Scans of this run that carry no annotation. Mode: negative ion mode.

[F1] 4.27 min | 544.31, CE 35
494.49:100

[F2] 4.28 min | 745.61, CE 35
699.75:100

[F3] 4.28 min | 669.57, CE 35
533.42:4 622.66:5 623.73:100 624.79:5

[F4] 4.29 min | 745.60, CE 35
699.77:100

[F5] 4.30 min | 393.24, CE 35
126.98:7 130.00:92 130.85:17 136.81:100 237.24:9 256.34:41 275.28:7 277.39:10 324.21:10 325.39:66 326.38:11 327.43:8 331.77:12 334.28:8 337.48:9 344.52:10 347.58:18 348.42:32 349.45:86 359.36:8 364.38:9 375.36:25

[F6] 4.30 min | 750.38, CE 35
508.50:4 524.39:16 702.87:5 714.34:100 715.50:6

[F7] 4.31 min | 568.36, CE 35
508.40:100

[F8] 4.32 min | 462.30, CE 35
159.05:6 196.04:79 197.05:8 253.23:32 265.35:22 266.25:8 281.59:8 282.29:33 283.42:7 326.21:67 327.40:12 375.52:9 393.28:22 395.49:23 399.28:6 401.32:100 402.36:13 403.50:12 415.51:21 417.35:27 418.67:14 419.41:52

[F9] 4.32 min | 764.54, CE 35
370.64:4 371.37:5 384.55:4 388.35:5 402.46:5 414.45:3 430.51:7 478.51:3 480.41:26 481.44:6 496.38:100 497.40:22 698.74:5 717.02:7 717.97:4 743.72:7 744.70:4 746.85:6

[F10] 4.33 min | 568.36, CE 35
283.30:4 508.45:100

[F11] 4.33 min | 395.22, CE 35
191.25:4 229.30:7 249.18:4 283.34:61 284.37:5 323.49:4 327.30:100 328.33:7 332.46:3 333.45:12 350.48:9 351.54:51 366.29:5 377.51:15

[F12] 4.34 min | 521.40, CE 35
295.33:11 351.36:88 352.36:13 365.37:30 366.38:6 379.33:100 380.46:28 393.26:4 407.35:4 421.39:4 435.45:5 457.63:11 477.68:4

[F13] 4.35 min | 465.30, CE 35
168.03:7 197.06:6 269.18:9 337.23:11 351.38:12 377.35:100 389.44:11 396.11:30 397.48:19 401.33:6 402.45:10 403.54:48 404.45:15 405.32:7 419.57:6 420.66:36 421.57:52 422.52:6 445.44:9 446.44:11 447.51:34 448.52:8

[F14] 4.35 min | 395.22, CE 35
191.23:4 229.33:5 283.29:52 284.37:7 327.28:100 328.31:5 333.28:11 334.96:3 351.19:39 352.18:4 377.44:16

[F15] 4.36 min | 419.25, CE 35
136.96:100 283.49:4 345.17:4 351.51:7 352.37:5 359.30:3 362.34:4 363.33:11 364.31:3 373.41:4 375.17:18 383.48:17 388.68:6 389.47:13 390.49:3 400.87:5 401.55:17

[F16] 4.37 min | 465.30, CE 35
269.29:10 283.24:12 326.40:11 327.40:14 337.30:13 351.00:7 377.40:73 379.47:10 396.41:31 397.51:18 401.65:10 403.50:100 404.31:10 419.45:7 420.52:9 421.70:59 429.41:19 437.59:17 445.37:9 446.51:9 447.58:35 448.57:11

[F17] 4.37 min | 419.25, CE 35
136.92:100 162.87:5 283.40:6 345.50:8 346.45:4 348.48:7 351.30:15 352.42:5 357.74:6 358.48:8 359.43:9 363.39:16 364.56:6 372.49:5 373.29:7 375.21:17 383.40:38 389.34:15 390.53:6 399.45:4 401.51:39 402.47:10

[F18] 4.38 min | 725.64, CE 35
679.80:100

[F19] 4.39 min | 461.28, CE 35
282.30:39 326.27:100

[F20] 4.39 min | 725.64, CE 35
679.78:100

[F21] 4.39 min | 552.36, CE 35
492.55:100

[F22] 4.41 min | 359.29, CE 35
124.51:32 141.05:28 222.52:23 230.90:37 239.29:46 254.34:71 255.33:47 267.41:53 282.12:28 286.33:37 290.95:36 296.10:32 299.24:100 312.19:36 312.93:42 314.31:36 315.33:74 318.39:35 325.24:45 330.93:32 340.25:90 341.39:74

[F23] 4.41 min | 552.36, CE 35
492.44:100

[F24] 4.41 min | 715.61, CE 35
255.43:7 351.48:4 397.19:6 433.33:8 434.28:15 435.27:8 506.24:13 508.46:100 509.26:23 509.98:7 524.53:56 525.41:12 580.64:4 603.04:5 654.52:10 655.31:6 668.22:4 669.07:5 671.81:8 683.51:8 686.67:4 696.69:15

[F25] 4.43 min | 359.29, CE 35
198.22:41 213.14:34 223.05:21 230.88:23 240.32:20 243.38:31 254.25:28 257.37:27 281.45:29 283.29:34 286.52:39 290.40:52 299.05:32 300.67:46 312.39:50 315.50:97 317.30:50 325.16:21 331.15:100 339.07:20 340.49:22 341.56:23

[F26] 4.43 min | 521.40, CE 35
211.04:8 212.11:5 224.91:5 295.32:5 323.30:5 351.25:72 352.41:18 365.34:22 366.48:11 379.36:100 380.43:12 386.47:5 407.32:5 421.39:5 435.44:6 457.65:7 459.73:5 474.50:5 475.60:6 477.37:12 493.35:5 503.55:8

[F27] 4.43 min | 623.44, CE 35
278.48:3 279.26:14 339.40:7 340.66:4 341.37:15 343.26:100 344.31:18 415.31:3 525.59:5

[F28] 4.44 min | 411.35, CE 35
241.17:7 255.40:7 269.32:12 283.23:9 311.36:5 339.35:10 343.54:8 349.55:73 350.49:20 351.46:11 353.19:6 363.07:5 365.56:38 366.40:27 367.51:100 368.48:15 369.48:6 381.46:7 391.62:7 392.46:23 393.46:71 394.57:15

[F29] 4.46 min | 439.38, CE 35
158.97:18 213.25:9 269.35:15 311.33:11 337.57:7 339.81:8 351.28:11 367.53:17 377.42:24 378.57:8 381.87:7 393.56:35 394.46:34 395.58:91 396.52:37 397.56:9 403.31:8 407.50:13 419.42:100 420.47:40 421.50:48 422.50:12

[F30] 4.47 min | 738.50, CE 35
259.19:11 279.27:65 280.36:6 303.26:100 304.37:9 452.38:13 458.26:9 476.38:5 694.75:3 699.49:34 700.59:9 701.53:4

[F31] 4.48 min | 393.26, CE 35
226.16:100 242.37:21 256.29:5 299.39:22 325.46:3 347.20:9 349.44:30 350.43:8 361.44:3 375.30:6 376.56:4

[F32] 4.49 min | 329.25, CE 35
114.95:4 139.02:5 199.09:3 224.72:3 225.37:3 231.42:3 232.16:5 251.16:10 255.23:4 256.19:12 266.64:4 270.19:7 282.18:32 283.32:37 284.39:100 285.41:77 286.32:14 298.36:3 310.33:4 311.49:6

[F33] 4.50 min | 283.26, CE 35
150.87:9 157.72:6 167.04:12 173.11:18 182.09:14 189.48:11 195.14:11 197.12:11 212.09:9 215.17:50 223.40:23 224.98:11 226.25:7 239.11:94 241.02:31 254.34:8 263.22:8 264.10:8 265.17:100 266.48:25 269.51:6 283.12:17

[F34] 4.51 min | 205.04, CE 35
74.93:31 137.33:32 161.03:100 173.16:30 176.08:33 189.85:36

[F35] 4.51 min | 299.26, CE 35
177.25:5 197.20:5 210.05:3 213.08:5 227.20:20 236.02:7 237.15:19 239.32:5 240.89:6 243.18:4 252.32:4 253.28:100 254.25:22 255.30:25 256.27:5 257.04:4 271.22:5 279.19:15 280.30:9 281.38:47 283.13:4 284.14:13

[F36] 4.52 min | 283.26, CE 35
127.07:12 156.32:9 172.99:100 173.97:9 181.31:9 193.13:5 209.18:7 211.07:19 215.30:15 219.25:5 221.38:9 226.40:12 238.59:8 239.28:44 240.28:5 251.07:24 254.20:6 255.14:22 262.98:49 264.13:10 265.43:35 266.21:16

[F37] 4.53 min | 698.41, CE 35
508.43:100 509.40:4

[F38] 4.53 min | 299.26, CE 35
140.86:3 152.36:6 178.92:3 183.19:3 195.29:5 198.15:4 200.99:4 223.27:3 227.35:9 236.54:7 237.51:8 238.67:5 241.17:6 253.25:100 254.36:19 255.38:38 256.20:3 257.18:5 268.27:7 269.32:3 278.17:7 281.33:20

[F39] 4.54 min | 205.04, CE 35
70.98:84 117.38:38 121.02:35 149.09:40 159.14:74 160.96:100 172.92:81 176.91:59 190.19:82

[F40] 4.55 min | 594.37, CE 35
534.50:100

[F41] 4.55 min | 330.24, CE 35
231.35:4 257.32:3 265.45:4 266.34:3 269.21:7 285.38:100 286.34:15 287.28:9 294.59:3 299.46:3 311.11:8

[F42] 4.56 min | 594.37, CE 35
534.46:100

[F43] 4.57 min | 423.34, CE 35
205.30:23 206.36:11 295.59:10 297.48:15 324.09:13 325.41:17 327.34:18 338.58:16 353.33:29 356.51:28 357.51:28 363.46:100 364.36:35 365.32:12 379.48:51 380.75:49 381.45:97 382.54:31 396.40:21 406.34:12 407.36:70 408.44:32

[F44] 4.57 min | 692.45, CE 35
201.20:20 283.38:100 284.43:4 393.48:4 419.54:3 426.48:3 471.60:3 490.48:9 508.44:40 594.46:6 621.74:9 623.52:4 632.67:6 633.64:81 636.95:45 637.57:57 647.73:5 649.56:6 655.73:43 656.90:13 674.22:6

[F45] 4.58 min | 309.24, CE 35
96.96:4 138.93:4 162.10:8 183.13:12 193.83:8 207.17:4 209.28:4 211.21:14 233.38:16 237.05:7 240.98:6 247.11:4 248.30:4 262.64:7 263.24:33 264.36:7 265.33:100 269.44:13 273.36:10 280.39:32 281.36:18 291.29:33

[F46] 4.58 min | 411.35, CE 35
227.24:8 283.42:22 311.30:7 335.42:8 339.49:24 342.53:16 343.35:16 344.27:8 349.44:100 350.57:14 351.59:17 352.92:16 353.57:7 365.33:37 366.39:49 367.50:64 368.45:11 381.73:8 382.61:12 392.80:34 393.59:57 394.51:36

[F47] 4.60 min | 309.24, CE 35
97.02:5 124.26:7 127.01:4 162.76:5 179.08:6 191.01:4 211.35:7 221.07:7 222.97:9 233.34:8 234.92:4 237.20:9 240.00:5 240.99:16 241.73:8 249.91:6 263.00:20 264.22:14 265.37:100 266.37:11 281.20:4 291.37:31

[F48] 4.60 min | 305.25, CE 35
156.94:9 175.07:35 190.00:6 205.27:28 207.26:36 224.23:25 231.09:6 231.99:18 236.23:34 237.23:26 245.20:26 246.04:8 259.14:12 260.35:10 261.35:100 262.16:35 273.01:15 277.08:26 286.83:30 287.82:13 288.48:5

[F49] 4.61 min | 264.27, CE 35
80.74:5 96.81:17 112.92:15 133.11:7 151.05:13 164.97:8 179.10:6 191.98:13 195.32:9 202.31:8 203.01:13 219.18:73 220.26:11 222.15:6 231.09:51 233.04:45 235.38:5 237.36:5 245.03:100 245.93:13 251.04:12 264.51:5

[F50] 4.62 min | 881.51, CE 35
255.22:49 256.33:6 279.38:20 283.28:16 297.15:26 303.24:6 315.13:7 327.22:13 391.26:74 392.38:9 409.43:6 415.42:13 463.38:8 553.41:100 554.48:19 571.45:42 572.54:6 577.35:21 595.58:8 597.53:13 625.43:25 704.86:9

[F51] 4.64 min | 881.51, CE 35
255.30:42 256.17:9 279.34:16 281.42:6 283.29:15 297.13:17 303.24:6 327.36:13 391.36:62 392.41:7 409.40:5 415.37:13 463.27:10 553.42:100 554.53:15 571.41:37 572.58:6 577.53:13 597.59:7 601.48:4 625.43:20 760.70:5

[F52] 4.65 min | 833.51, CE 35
240.99:22 255.29:79 256.28:7 279.33:35 280.38:6 281.25:3 297.18:24 315.19:5 391.30:57 392.29:6 409.48:6 415.34:14 553.48:100 554.56:13 571.45:29 572.44:4 577.50:20 578.44:3 595.55:4

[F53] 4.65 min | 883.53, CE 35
255.29:12 259.32:6 281.29:94 282.32:12 297.13:21 303.31:24 304.27:5 391.39:19 417.38:66 418.38:10 439.25:9 553.41:33 554.48:7 571.37:11 577.50:9 579.43:100 580.40:23 597.51:35 598.41:11 601.48:19 625.56:6 748.61:7

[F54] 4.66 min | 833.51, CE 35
241.09:26 255.22:86 256.34:9 279.22:42 280.38:5 297.01:27 315.19:3 391.31:62 392.43:10 409.46:4 415.39:11 553.37:100 554.59:14 571.47:22 572.46:5 577.36:22 578.44:4

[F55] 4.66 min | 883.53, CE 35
255.25:5 259.28:5 281.24:100 282.35:17 297.20:20 303.32:28 304.35:4 391.26:13 417.32:75 418.45:9 439.42:7 553.42:13 554.39:4 571.49:5 579.44:100 580.36:18 597.48:27 598.52:8 601.43:18 602.60:4 619.50:4 748.70:13

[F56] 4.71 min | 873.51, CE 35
279.34:11 736.69:45 737.86:26 738.64:100

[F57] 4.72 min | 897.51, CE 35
303.33:6 760.66:18 761.93:18 762.55:100

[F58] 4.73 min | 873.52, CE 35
279.35:11 736.59:18 738.00:22 738.61:100

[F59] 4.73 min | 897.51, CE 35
303.36:4 760.54:12 762.57:100

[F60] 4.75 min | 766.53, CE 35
255.27:3 259.33:11 303.26:100 331.32:17 462.55:7 480.41:18

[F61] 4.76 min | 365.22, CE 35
127.90:35 141.97:17 154.90:33 168.81:12 169.96:6 183.13:10 197.09:12 211.10:32 225.11:4 239.24:6 251.22:3 267.19:7 293.34:6 304.39:4 320.32:34 321.42:100 322.51:15 323.42:10 334.55:4 336.38:3 347.43:15 365.45:6

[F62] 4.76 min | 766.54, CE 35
259.30:14 303.22:100 304.31:7 331.31:11 462.51:8 480.43:16

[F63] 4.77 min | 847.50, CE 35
269.24:4 277.39:5 279.32:4 567.55:3 712.62:100

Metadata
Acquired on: Thermo LTQ XL
Run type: pooled QC
Run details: chromatography: Reversed phase; Agilent Pursuit 5 C18 (150 x 2.1mm, 5um); material: Blood (plasma)
Title: Development of Novel Pancreatic Cancer Diagnostic Biomarkers via Lipidomic Profiling - Untargeted metabolomics in mice plasma
Repository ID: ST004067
